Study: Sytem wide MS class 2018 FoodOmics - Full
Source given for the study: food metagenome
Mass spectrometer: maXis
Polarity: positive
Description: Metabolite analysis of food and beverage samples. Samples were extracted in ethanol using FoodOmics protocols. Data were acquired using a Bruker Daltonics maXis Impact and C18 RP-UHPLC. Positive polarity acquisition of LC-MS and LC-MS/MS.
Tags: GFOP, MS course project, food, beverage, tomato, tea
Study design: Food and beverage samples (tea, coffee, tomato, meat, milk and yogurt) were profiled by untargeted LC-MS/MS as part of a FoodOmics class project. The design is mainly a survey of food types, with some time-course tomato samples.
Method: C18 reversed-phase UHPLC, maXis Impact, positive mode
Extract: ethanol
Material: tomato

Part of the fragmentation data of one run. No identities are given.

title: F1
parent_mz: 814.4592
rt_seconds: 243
mz: [255.2117, 435.2745, 436.2753, 545.3506, 546.3475, 574.3734, 575.3761, 576.3779, 577.3362, 592.3853, 593.3887, 634.3963, 635.3996, 652.4084, 653.4073, 754.4376, 755.4407, 756.4461, 796.4429, 814.4590]
intensity: [12, 12, 3, 12, 5, 28, 11, 3, 3, 34, 10, 16, 6, 9, 3, 91, 42, 14, 3, 100]

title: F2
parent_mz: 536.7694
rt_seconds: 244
mz: [97.0299, 112.0778, 145.0498, 161.1354, 163.0403, 185.0457, 255.2119, 273.2218, 329.0876, 377.0862, 414.3373, 415.3430, 432.3444, 435.2702, 456.1985, 457.2122, 457.7071, 526.7557, 527.7621, 528.2676, 528.7676, 529.2706]
intensity: [8, 5, 10, 10, 11, 4, 12, 10, 5, 8, 37, 7, 14, 5, 5, 17, 18, 12, 100, 78, 18, 5]

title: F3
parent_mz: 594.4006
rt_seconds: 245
mz: [112.0759, 147.1175, 161.1324, 177.0537, 255.2160, 256.2158, 273.2228, 435.2782, 436.2792, 574.3704, 576.3895, 577.3945, 578.3869, 592.2947, 592.3872, 594.3978]
intensity: [8, 5, 5, 6, 16, 7, 6, 16, 5, 8, 100, 35, 5, 4, 7, 12]

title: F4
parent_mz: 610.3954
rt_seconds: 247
mz: [156.1013, 161.1329, 177.0561, 255.2117, 256.2165, 273.2209, 435.2745, 545.3474, 574.3737, 592.3843, 593.3870, 594.3943, 610.3961]
intensity: [3, 7, 4, 23, 6, 4, 14, 6, 4, 100, 39, 9, 31]

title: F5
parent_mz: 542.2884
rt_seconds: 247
mz: [85.0323, 107.0846, 115.0415, 127.0414, 145.0488, 156.1006, 161.1312, 255.2095, 273.2201, 295.1504, 430.3307, 435.2691, 448.3444, 449.3424, 457.2068, 457.7061, 512.2436, 526.7587, 535.7612, 536.2593, 536.7698, 540.2816]
intensity: [6, 5, 7, 7, 13, 5, 10, 7, 7, 5, 24, 6, 20, 9, 42, 10, 10, 7, 100, 19, 6, 6]

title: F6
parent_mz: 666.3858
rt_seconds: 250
mz: [114.0580, 147.0799, 154.0897, 161.1330, 179.0714, 192.1014, 193.0856, 196.0988, 210.1120, 211.1208, 255.2103, 256.2142, 273.2195, 274.2271, 341.1941, 435.2750, 436.2822, 577.3444, 578.3406, 588.3504, 606.3613, 607.3678, 608.3691, 648.3716, 649.3736, 666.3876]
intensity: [5, 6, 5, 12, 9, 9, 8, 13, 9, 5, 40, 8, 14, 5, 5, 19, 5, 7, 6, 7, 100, 44, 6, 16, 4, 32]

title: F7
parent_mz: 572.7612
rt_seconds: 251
mz: [97.0301, 100.0402, 120.0831, 121.0891, 122.0972, 127.0412, 145.0536, 145.1024, 147.1187, 154.0872, 159.1181, 161.1343, 162.1386, 192.1034, 247.1288, 255.2106, 256.2136, 273.2270, 297.1706, 347.0954, 411.2029, 435.2682, 436.2729, 444.3151, 457.2060, 457.7067, 504.3324, 534.2478, 542.7499, 543.2551, 556.3638, 557.3668, 558.3678, 563.7563, 571.2471, 572.7682]
intensity: [5, 5, 8, 4, 25, 3, 7, 5, 7, 3, 4, 16, 4, 3, 5, 39, 12, 4, 3, 4, 5, 7, 3, 4, 16, 9, 4, 5, 17, 17, 100, 37, 5, 4, 3, 4]

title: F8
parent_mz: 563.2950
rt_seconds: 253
mz: [97.0289, 115.0402, 121.0632, 133.0490, 145.0513, 161.1317, 163.0605, 207.0664, 255.2115, 256.2159, 273.2209, 274.2236, 336.1204, 430.3334, 431.3315, 435.2740, 457.2061, 457.7083, 458.2083, 470.2386, 490.3553, 491.3535, 512.2410, 512.7442, 518.7373, 526.7550, 527.2571, 527.7543, 535.7614, 536.2643, 536.7651, 537.2637, 545.3450, 556.7691, 557.2651, 561.2211]
intensity: [4, 6, 5, 3, 13, 12, 6, 3, 11, 4, 7, 3, 3, 15, 5, 3, 39, 18, 6, 3, 25, 6, 16, 5, 3, 50, 19, 6, 100, 42, 14, 6, 6, 10, 5, 4]

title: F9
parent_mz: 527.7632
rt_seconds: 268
mz: [115.0430, 145.0489, 147.1157, 253.1947, 255.2101, 414.3419, 415.3422, 456.2090, 456.7045, 457.2039, 462.7478, 518.7584, 527.7629]
intensity: [3, 3, 3, 4, 3, 12, 7, 4, 2, 2, 3, 11, 100]

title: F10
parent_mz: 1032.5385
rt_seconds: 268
mz: [414.3311, 1032.5374]
intensity: [6, 100]

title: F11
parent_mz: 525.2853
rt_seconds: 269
mz: [97.0259, 136.0617, 155.1066, 297.1687, 414.3419, 415.3426]
intensity: [41, 38, 38, 69, 100, 54]

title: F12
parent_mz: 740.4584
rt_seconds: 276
mz: [255.2123, 722.4421, 740.4572]
intensity: [11, 3, 100]

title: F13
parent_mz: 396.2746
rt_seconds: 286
mz: [138.1275, 150.1199, 154.0879, 168.1047, 212.1023, 282.1726, 292.2272, 293.2296, 310.2368, 311.2491, 394.2614, 396.2745]
intensity: [4, 2, 3, 3, 2, 2, 27, 4, 23, 3, 2, 100]

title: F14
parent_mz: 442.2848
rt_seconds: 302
mz: [72.0829, 168.1482, 197.1293, 213.1878, 216.1039, 227.1855, 254.2592, 256.2384, 257.2405, 263.2135, 280.2414, 298.2519, 337.2921, 363.2743, 381.2869, 382.2866, 440.2655]
intensity: [7, 8, 7, 6, 5, 6, 7, 100, 22, 5, 8, 7, 5, 13, 38, 10, 5]

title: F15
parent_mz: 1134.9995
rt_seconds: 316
mz: [70.0708, 86.0982, 116.0722, 117.0762, 136.0762, 137.0782, 143.1190, 171.1188, 187.1441, 215.1385, 216.0991, 227.1740, 228.1335, 229.1550, 244.0972, 254.1485, 272.1569, 999.4119, 1083.7251, 1084.4811, 1091.7267, 1091.9694, 1104.7334, 1112.9872, 1120.4888, 1120.7424, 1121.0023, 1121.2341, 1124.4902, 1124.7324, 1128.7300, 1128.9969, 1129.2482, 1129.5057, 1129.7391, 1129.9976]
intensity: [7, 64, 100, 12, 39, 8, 22, 11, 14, 7, 7, 6, 7, 44, 8, 6, 15, 5, 6, 6, 6, 6, 6, 7, 6, 7, 6, 6, 7, 5, 6, 12, 16, 8, 9, 6]

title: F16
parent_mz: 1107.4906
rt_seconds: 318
mz: [70.0682, 86.0990, 116.0725, 117.0759, 120.0829, 136.0776, 143.1193, 144.1225, 171.1149, 187.1453, 211.1818, 215.1381, 228.1383, 229.1544, 230.1585, 239.1753, 244.0954, 254.1529, 272.1064, 272.1617, 1018.4209, 1031.1733, 1050.1858, 1071.4647, 1072.2242, 1074.2050, 1074.4634, 1074.7242, 1078.2164, 1078.4718, 1078.7222, 1078.9615, 1079.2246, 1079.4771, 1103.4993, 1107.4861]
intensity: [9, 46, 100, 11, 6, 40, 74, 7, 29, 24, 21, 7, 8, 35, 9, 7, 12, 6, 6, 23, 6, 7, 8, 9, 7, 6, 10, 12, 10, 9, 12, 7, 18, 7, 7, 45]

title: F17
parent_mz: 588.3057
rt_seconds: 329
mz: [104.1077, 125.0010, 184.0743, 185.0759, 258.1333, 325.1996, 534.3203, 558.0194, 570.2975, 588.3064]
intensity: [22, 5, 100, 6, 4, 5, 6, 3, 9, 21]

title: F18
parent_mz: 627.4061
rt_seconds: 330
mz: [307.1882, 323.1821, 325.1987, 326.2022, 542.0056, 624.0323, 625.0449]
intensity: [4, 5, 100, 18, 5, 31, 6]

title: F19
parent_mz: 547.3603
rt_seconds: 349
mz: [184.0760, 293.2111, 545.3464, 547.3589]
intensity: [3, 3, 13, 100]

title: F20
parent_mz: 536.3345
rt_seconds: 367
mz: [86.0978, 104.1084, 124.9990, 184.0750, 185.0775, 258.1083, 518.3210, 533.3381, 533.3813, 536.3360]
intensity: [5, 20, 6, 100, 14, 4, 9, 6, 15, 47]

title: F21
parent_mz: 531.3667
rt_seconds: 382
mz: [184.0758, 529.2819, 529.3529, 531.3659]
intensity: [7, 6, 20, 100]

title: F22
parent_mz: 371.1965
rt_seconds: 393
mz: [95.0873, 109.1010, 126.1286, 149.0979, 195.1000, 209.1155, 243.0893, 261.1020, 276.2324, 294.2407, 317.2107, 333.1717, 335.2194, 336.2219, 337.2274, 351.1851, 352.1841, 369.1968]
intensity: [3, 4, 3, 4, 7, 14, 5, 4, 6, 8, 7, 4, 100, 11, 3, 14, 4, 13]

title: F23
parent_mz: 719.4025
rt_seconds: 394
mz: [195.1015, 209.1158, 317.2136, 335.2199, 336.2235, 367.2513, 371.1964, 372.2005, 373.1913, 374.1990, 653.1617, 717.3602]
intensity: [3, 13, 6, 98, 20, 3, 100, 21, 35, 3, 3, 4]

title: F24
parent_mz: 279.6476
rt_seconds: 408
mz: [81.0697, 86.0989, 104.1088, 107.0895, 109.1049, 112.9927, 118.9219, 119.0874, 125.0002, 131.0056, 135.9240, 136.9317, 139.0338, 148.0390, 149.0205, 150.0377, 154.9428, 162.9463, 166.0627, 172.9526, 180.9577, 184.0747, 190.9626, 192.9598, 198.9698, 210.9695, 216.9788, 228.9801, 232.9685, 258.0461]
intensity: [6, 14, 55, 5, 5, 22, 12, 5, 39, 16, 6, 33, 6, 5, 9, 7, 25, 14, 9, 21, 34, 100, 8, 7, 28, 12, 26, 16, 6, 8]

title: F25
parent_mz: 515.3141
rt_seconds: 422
mz: [86.0987, 104.1080, 146.9829, 184.0741, 313.2746, 314.2744, 459.2477, 460.2529, 513.3541, 515.3214]
intensity: [6, 24, 20, 5, 26, 4, 100, 15, 10, 3]

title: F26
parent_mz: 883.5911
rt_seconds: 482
mz: [365.1924, 425.2155, 426.2192, 427.2224, 481.3667, 482.3678, 483.3745]
intensity: [7, 100, 25, 5, 56, 27, 4]

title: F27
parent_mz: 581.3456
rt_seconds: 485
mz: [97.1020, 107.0858, 125.0979, 135.0810, 153.0919, 155.0118, 171.1015, 189.1125, 190.1123, 227.1289, 228.1309, 239.2393, 245.1353, 307.0945, 313.2764, 314.2805, 465.3542, 483.3676, 484.3704, 485.3755, 563.3316]
intensity: [9, 4, 24, 4, 18, 11, 15, 14, 5, 35, 3, 7, 8, 6, 15, 4, 6, 100, 28, 5, 4]

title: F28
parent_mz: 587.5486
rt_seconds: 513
mz: [325.2115, 558.0099, 587.5483]
intensity: [4, 4, 100]

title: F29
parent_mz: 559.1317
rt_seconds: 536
mz: [559.1313, 559.3670, 559.4278]
intensity: [100, 5, 8]

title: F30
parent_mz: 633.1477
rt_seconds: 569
mz: [355.0717, 633.1492]
intensity: [5, 100]

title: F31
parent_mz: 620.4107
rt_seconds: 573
mz: [125.9921, 243.9366, 247.9390, 267.9420, 269.9359, 289.9441, 290.9279, 291.9384, 311.9421, 329.9570, 331.9532, 333.9539, 349.9670, 351.9600, 352.9425, 353.9547, 373.9680, 391.9746, 393.9721, 413.9737, 415.9700, 455.9861, 457.9880, 475.9948, 477.9904, 478.9837, 494.0031, 540.0057, 541.0103, 558.0153, 559.0138, 620.4095]
intensity: [4, 3, 3, 3, 4, 8, 4, 6, 4, 6, 10, 3, 3, 8, 5, 5, 5, 3, 26, 8, 17, 21, 8, 17, 39, 4, 5, 100, 11, 31, 5, 13]

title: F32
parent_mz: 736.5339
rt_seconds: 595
mz: [164.0108, 306.2819, 575.5062, 597.4716, 695.4724, 733.5529, 736.5325]
intensity: [5, 12, 7, 5, 8, 6, 100]

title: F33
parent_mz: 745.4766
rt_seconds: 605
mz: [148.9985, 226.9560, 301.2120, 325.2128, 465.2258, 467.2565, 489.2397, 599.5020, 621.4838, 741.9842, 742.4733, 743.4637, 745.4751]
intensity: [14, 6, 9, 5, 6, 10, 9, 7, 11, 6, 6, 10, 100]

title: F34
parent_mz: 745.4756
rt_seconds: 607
mz: [148.9964, 195.0037, 301.2115, 325.2144, 342.7758, 443.2518, 465.2426, 467.2579, 489.2335, 599.5005, 601.5205, 602.5223, 742.4612, 743.4525, 745.4755]
intensity: [19, 5, 7, 4, 4, 8, 10, 6, 14, 4, 7, 5, 5, 7, 100]

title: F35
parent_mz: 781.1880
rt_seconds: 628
mz: [184.0743, 781.1875]
intensity: [19, 100]

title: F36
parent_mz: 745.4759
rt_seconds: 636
mz: [148.9995, 170.9830, 216.9275, 301.2122, 443.2625, 465.2335, 467.2579, 489.2315, 601.5151, 603.5318, 621.4877, 622.4953, 623.5057, 624.5016, 742.4688, 743.4674, 743.4921, 745.4744]
intensity: [14, 5, 6, 12, 6, 10, 5, 15, 4, 5, 9, 5, 4, 5, 6, 9, 9, 100]

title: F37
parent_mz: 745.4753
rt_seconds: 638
mz: [148.9991, 301.2152, 317.8782, 462.2052, 467.2565, 489.2361, 599.5090, 621.4781, 622.4890, 742.4528, 743.4580, 745.4769]
intensity: [20, 7, 6, 5, 7, 9, 6, 8, 7, 9, 14, 100]

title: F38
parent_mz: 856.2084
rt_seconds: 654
mz: [216.9243, 856.2079]
intensity: [7, 100]

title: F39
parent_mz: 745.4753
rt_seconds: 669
mz: [148.9982, 170.9788, 216.9227, 226.9545, 301.2108, 317.8772, 465.2349, 467.2502, 489.2413, 597.4785, 598.5003, 601.5162, 619.4680, 620.4743, 621.4830, 742.0002, 742.5042, 743.4401, 745.4759]
intensity: [58, 6, 5, 6, 7, 5, 7, 9, 9, 8, 7, 6, 29, 9, 5, 5, 5, 5, 100]

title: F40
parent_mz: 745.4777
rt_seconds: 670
mz: [148.9982, 216.9238, 218.9195, 226.9525, 301.2124, 317.8741, 465.2353, 467.2540, 489.2335, 597.4846, 598.4949, 619.4701, 620.4758, 621.4814, 743.4962, 745.4763]
intensity: [60, 16, 6, 5, 10, 6, 17, 15, 13, 21, 10, 33, 24, 6, 5, 100]
